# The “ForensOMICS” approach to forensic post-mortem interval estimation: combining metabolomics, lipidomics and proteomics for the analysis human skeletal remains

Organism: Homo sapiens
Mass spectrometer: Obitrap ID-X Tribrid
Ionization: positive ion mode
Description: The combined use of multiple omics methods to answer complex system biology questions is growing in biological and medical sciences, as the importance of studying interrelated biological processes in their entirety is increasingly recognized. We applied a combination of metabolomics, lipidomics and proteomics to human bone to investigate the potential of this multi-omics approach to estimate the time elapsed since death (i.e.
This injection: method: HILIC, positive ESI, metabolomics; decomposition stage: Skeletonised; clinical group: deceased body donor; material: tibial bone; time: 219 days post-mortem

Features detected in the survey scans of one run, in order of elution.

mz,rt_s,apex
380.3366,340,3.6e4
609.4342,340,3.3e4
196.1437,340,3.0e4
227.1494,341,6.9e4
159.0758,341,3.9e4
651.1191,342,7.3e4
910.1203,342,4.0e4
801.0598,342,3.5e4
864.5327,342,3.0e4
836.5865,343,1.5e5
880.6119,343,8.5e4
553.4850,343,4.0e4
658.5083,343,3.9e4
642.1090,343,3.7e4
166.0969,343,3.5e4
701.5581,343,3.5e4
946.6512,343,3.5e4
656.3979,343,3.1e4
439.3812,343,2.9e4
357.3469,343,2.9e4
187.1070,343,4.1e4
331.0010,343,3.4e4
297.2414,343,3.3e4
279.1580,343,3.0e4
286.1387,344,7.5e4
127.0973,344,4.6e4
600.3811,344,3.7e4
907.5605,344,3.5e4
392.3728,344,3.5e4
170.1170,344,3.3e4
172.1326,345,1.1e5
193.0965,345,1.1e5
744.4511,345,3.9e4
489.8143,345,2.9e4
169.0965,348,1.1e5
146.1170,348,7.5e4
139.0860,348,5.8e4
195.1121,348,3.9e4
680.8042,348,3.6e4
994.7485,348,3.5e4
155.0810,348,3.3e4
284.1774,348,3.2e4
816.6377,351,2.3e5
857.5962,351,2.2e5
563.0666,351,2.1e5
822.0699,351,1.9e5
992.7419,351,1.9e5
799.5547,351,1.9e5
582.0351,351,1.7e5
640.5338,351,1.6e5
533.7161,351,1.5e5
880.1110,351,1.5e5
580.4275,351,1.5e5
756.5318,351,1.4e5
607.4272,351,1.4e5
558.4152,351,1.4e5
536.4018,351,1.2e5
901.6220,351,1.1e5
534.3860,351,1.1e5
722.5077,351,9.1e4
924.1371,351,8.6e4
612.4245,351,7.6e4
583.7426,351,7.6e4
724.5176,351,7.5e4
393.2089,351,7.5e4
519.0407,351,7.3e4
607.7617,351,7.2e4
525.0418,351,6.9e4
481.2609,351,6.4e4
695.5098,351,6.3e4
142.1221,351,6.3e4
804.4869,351,6.0e4
745.5846,351,6.0e4
483.4072,351,5.8e4
801.0584,351,5.1e4
906.6969,351,5.1e4
657.5320,351,4.7e4
967.6618,351,4.7e4
740.0346,351,4.6e4
828.5147,351,4.6e4
980.5916,351,4.5e4
673.4942,351,4.5e4
510.4347,351,4.1e4
113.0705,351,4.1e4
527.4333,351,4.0e4
582.7036,351,4.0e4
709.5130,351,3.9e4
423.7758,351,3.8e4
893.5411,351,3.8e4
688.4832,351,3.8e4
700.4244,351,3.6e4
240.1514,351,3.2e4
450.4146,351,3.1e4
639.4724,351,3.1e4
862.6695,351,3.0e4
658.4752,351,2.9e4
771.0488,351,1.2e5
554.0574,351,9.5e4
735.0202,351,6.0e4
159.1122,351,6.0e4
945.6484,351,5.9e4
569.0673,351,4.9e4
661.4856,351,3.8e4
622.7712,351,3.5e4
842.5241,351,3.5e4
710.4942,351,3.2e4
370.7350,351,3.0e4
163.1224,352,8.3e4
580.9293,352,4.2e4
655.0774,353,4.7e4
484.3791,353,3.3e4
683.4987,353,3.1e4
173.4600,354,2.0e5
946.6515,354,3.0e4
509.6970,355,4.0e4
600.4306,355,2.9e4
166.0717,356,9.9e4
228.2314,356,3.1e4
149.0704,358,3.1e4
120.0551,358,5.9e4
150.0768,358,5.0e4
613.0937,358,3.5e4
636.4436,359,8.2e4
837.0874,359,6.6e4
651.4817,359,5.1e4
641.7756,359,4.6e4
568.0281,359,4.4e4
717.5210,359,4.2e4
556.4033,359,4.1e4
401.7626,359,3.6e4
104.1065,359,3.3e4
832.5019,359,3.2e4
994.7477,359,3.2e4
357.3465,359,3.1e4
173.4613,360,2.3e5
483.8768,360,1.2e5
669.7530,360,4.6e4
741.4637,360,4.3e4
525.0408,360,4.2e4
171.1121,361,4.6e4
154.0968,361,3.3e4
173.4597,362,2.1e5
578.0766,362,2.0e5
568.7325,362,1.3e5
680.8044,362,8.5e4
629.4688,362,7.6e4
627.0995,362,6.8e4
866.5963,362,6.1e4
130.1625,362,5.5e4
131.1173,362,5.0e4
553.3527,362,5.0e4
538.6772,362,4.9e4
749.5367,362,4.5e4
492.3759,362,4.3e4
910.1211,362,4.1e4
705.5118,362,4.0e4
600.4304,362,3.8e4
528.9056,362,3.4e4
628.4966,362,2.9e4
696.0091,363,3.7e4
923.6352,366,9.2e4
717.5195,366,6.7e4
910.1213,366,5.2e4
967.6609,366,3.8e4
622.7714,366,3.5e4
886.5493,366,3.3e4
673.9954,366,3.0e4
510.4344,366,2.9e4
587.3640,367,3.0e4
484.3792,367,2.9e4
613.0929,367,4.0e4
610.3861,367,3.7e4
651.7877,367,3.3e4
626.3946,368,4.5e4
858.5982,369,9.4e4
594.9445,369,8.2e4
637.1119,369,5.6e4
627.4340,369,4.1e4
578.7449,369,4.1e4
263.0951,369,3.2e4
724.5135,369,3.2e4
295.2257,369,3.0e4
908.0616,369,2.9e4
112.0864,369,1.9e5
247.1067,369,1.8e5
608.0957,369,5.1e4
710.4928,369,4.4e4
146.0998,369,4.2e4
143.9585,369,4.0e4
543.3383,369,3.9e4
103.9551,369,3.4e4
862.6697,369,2.9e4
425.3101,371,3.4e4
297.2413,371,2.9e4
227.1494,372,1.1e5
131.1003,372,6.5e4
298.1848,372,3.4e4
501.3812,372,3.3e4
644.4567,372,3.0e4
149.1278,372,2.0e5
327.2001,372,2.0e5
879.6087,372,1.8e5
521.3337,372,1.3e5
371.2269,372,1.1e5
924.1365,372,1.1e5
866.0947,372,1.1e5
902.6249,372,9.2e4
572.9310,372,8.4e4
673.4936,372,7.1e4
525.0409,372,6.6e4
481.2602,372,5.9e4
519.0406,372,5.8e4
423.7758,372,5.7e4
168.1124,372,5.7e4
430.2635,372,5.7e4
474.2892,372,5.3e4
585.4428,372,5.2e4
550.9181,372,5.2e4
597.5110,372,5.1e4
684.7625,372,5.0e4
600.4662,372,4.9e4
702.5008,372,4.8e4
642.1096,372,4.7e4
788.4763,372,4.6e4
510.4346,372,4.5e4
688.4826,372,3.9e4
776.9860,372,3.9e4
784.0594,372,3.7e4
527.4334,372,3.6e4
688.9338,372,3.6e4
342.2114,372,3.6e4
661.4852,372,3.4e4
284.1774,372,3.0e4
569.3125,372,3.0e4
670.0875,373,5.2e4
757.0326,373,4.6e4
453.4152,373,4.6e4
666.9209,373,4.5e4
130.1627,373,4.1e4
651.7877,373,3.7e4
453.2083,373,3.6e4
525.2861,373,3.5e4
613.0932,373,3.5e4
167.0921,374,3.9e4
445.2868,376,1.2e5
261.0892,376,6.9e4
655.7459,376,2.9e4
622.1025,377,1.2e5
204.1222,377,1.1e5
305.1557,377,1.0e5
217.1286,377,9.1e4
349.1822,377,9.0e4
506.3909,377,8.4e4
880.6119,377,8.3e4
653.4118,377,6.9e4
437.2343,377,6.8e4
511.8273,377,6.7e4
345.2304,377,6.6e4
420.4040,377,6.4e4
422.3829,377,6.4e4
629.4681,377,6.2e4
887.6063,377,6.0e4
578.3678,377,5.8e4
553.3530,377,5.5e4
259.1753,377,4.0e4
936.5641,377,3.6e4
483.4070,377,3.3e4
641.7749,377,3.3e4
537.5339,377,3.2e4
172.1519,377,3.2e4
994.7479,377,3.1e4
194.1280,377,3.0e4
393.2088,377,6.8e4
945.6483,377,6.5e4
815.0744,377,6.2e4
644.9081,377,3.7e4
518.3154,377,3.2e4
710.4460,378,1.3e5
115.0860,378,1.2e5
165.1015,378,9.7e4
600.3806,378,8.2e4
514.3884,378,7.5e4
385.3782,378,5.1e4
466.4087,378,5.0e4
761.5454,378,4.5e4
489.8160,378,4.5e4
629.9705,378,4.3e4
710.4916,378,4.2e4
117.1017,378,4.0e4
909.6191,378,3.7e4
196.1253,378,3.5e4
114.0657,378,3.4e4
553.4849,378,3.0e4
173.4629,379,1.9e5
173.4596,379,1.8e5
186.2209,379,3.4e4
577.3647,382,2.2e5
125.0704,382,1.6e5
467.2997,382,1.3e5
129.1016,382,1.3e5
508.9924,382,1.2e5
140.0812,382,1.0e5
540.4449,382,6.7e4
379.2481,382,5.5e4
130.1627,382,4.6e4
547.3538,382,4.0e4
227.1745,382,3.9e4
198.1270,382,2.9e4
524.0022,383,4.9e4
160.1074,384,3.6e4
651.4816,384,6.8e4
210.1229,384,5.6e4
798.9989,384,4.7e4
666.9214,384,4.0e4
775.9834,386,2.3e5
709.9445,386,2.3e5
508.6584,386,2.0e5
652.4091,386,2.0e5
555.3515,386,2.0e5
479.3081,386,1.8e5
511.3256,386,1.7e5
863.5339,386,1.6e5
640.4016,386,1.4e5
464.2981,386,1.3e5
494.3177,386,1.3e5
401.2610,386,1.3e5
886.0487,386,1.1e5
754.4720,386,1.1e5
467.8015,386,7.7e4
607.4553,386,7.7e4
908.0611,386,7.5e4
181.0964,386,7.3e4
138.0656,386,6.6e4
445.7887,386,6.6e4
673.9958,386,6.5e4
277.1899,386,5.1e4
828.5127,386,5.0e4
716.4337,386,4.6e4
666.4673,386,4.6e4
600.4306,386,4.4e4
741.4650,386,4.1e4
370.7348,386,3.7e4
446.2583,386,3.7e4
732.9611,386,3.5e4
564.0692,386,3.5e4
562.3403,386,3.4e4
378.3572,386,3.3e4
483.4069,386,3.2e4
513.8214,386,2.9e4
197.1275,387,4.6e4
125.1068,387,3.3e4
392.3728,387,2.9e4
625.7267,387,1.7e5
696.4352,387,1.6e5
841.5205,387,1.6e5
820.0094,387,1.5e5
135.0659,387,1.3e5
611.7201,387,1.1e5
636.4437,387,9.4e4
533.8404,387,9.0e4
669.7527,387,8.8e4
524.7069,387,8.5e4
865.5933,387,7.9e4
713.0067,387,7.5e4
930.0738,387,7.5e4
886.5498,387,5.7e4
580.9287,387,5.7e4
509.3270,387,5.7e4
182.1280,387,5.4e4
951.5854,387,5.2e4
893.5418,387,5.2e4
578.7451,387,4.7e4
627.4333,387,4.6e4
679.4319,387,4.4e4
428.7971,387,4.3e4
170.0917,387,4.0e4
534.3105,387,3.5e4
805.5719,387,3.4e4
762.0480,387,2.9e4
902.6254,389,4.8e4
525.2861,389,3.4e4
478.9734,389,2.3e5
523.6680,389,1.6e5
597.0447,389,1.5e5
583.7426,389,1.0e5
152.0561,389,7.8e4
684.7625,389,5.7e4
519.0405,389,5.0e4
745.5840,389,4.9e4
607.9567,389,4.4e4
284.1774,389,3.6e4
114.0657,389,3.6e4
350.3254,389,3.4e4
289.2363,389,3.1e4
723.4581,390,3.2e4
137.0816,391,8.1e4
493.2279,391,6.2e4
134.0707,391,1.6e5
169.1077,391,3.8e4
885.5471,393,9.5e4
